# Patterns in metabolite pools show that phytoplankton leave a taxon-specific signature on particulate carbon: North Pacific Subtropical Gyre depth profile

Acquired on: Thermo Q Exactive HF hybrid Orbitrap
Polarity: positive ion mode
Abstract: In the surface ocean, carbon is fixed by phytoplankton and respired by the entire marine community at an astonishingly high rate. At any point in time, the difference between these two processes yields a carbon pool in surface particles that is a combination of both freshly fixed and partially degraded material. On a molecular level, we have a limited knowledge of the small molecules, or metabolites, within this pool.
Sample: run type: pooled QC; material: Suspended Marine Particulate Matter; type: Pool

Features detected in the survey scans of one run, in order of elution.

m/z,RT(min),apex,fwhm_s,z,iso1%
94.546,5.17,4.4e4,28,-,-
94.046,5.17,3.2e5,30,-,-
318.182,5.17,7.8e4,3,-,-
95.045,5.17,5.7e4,24,-,-
199.988,5.20,5.2e5,3,-,-
153.033,5.20,4.8e4,30,-,-
111.021,5.22,2.8e5,7,-,-
111.021,5.24,2.6e5,2,-,-
448.718,5.26,1.1e5,3,2,49
276.985,5.26,4.5e4,3,-,-
199.988,5.28,5.4e5,3,1,6
180.096,5.28,6.9e4,3,-,-
184.133,5.29,4.2e4,3,-,-
433.249,5.29,9.5e4,3,1,20
111.021,5.31,2.5e5,2,-,-
656.350,5.31,9.3e4,2,2,76
464.250,5.31,9.2e4,8,1,26
401.181,5.32,1.0e5,8,1,23
535.240,5.32,5.1e4,10,-,-
494.261,5.32,5.1e4,8,1,26
472.276,5.32,4.4e4,2,-,-
150.085,5.33,2.2e5,2,-,-
431.192,5.33,3.9e4,10,-,-
480.281,5.33,4.2e4,8,-,-
233.079,5.34,1.9e5,3,1,11
149.060,5.34,1.7e5,3,1,10
217.105,5.34,8.1e4,7,-,-
211.097,5.34,5.0e4,3,-,-
156.991,5.40,1.3e5,11,-,-
318.182,5.41,5.5e4,3,-,-
99.045,5.42,5.4e5,2,-,-
141.047,5.42,3.9e5,2,1,13
110.061,5.42,3.6e5,2,-,-
113.060,5.42,3.5e5,2,-,-
151.092,5.42,3.2e5,3,1,8
129.055,5.42,3.1e5,2,-,-
130.087,5.42,3.1e5,2,-,-
195.123,5.42,2.8e5,11,1,8
115.039,5.42,2.7e5,2,-,-
96.045,5.42,2.6e5,2,-,-
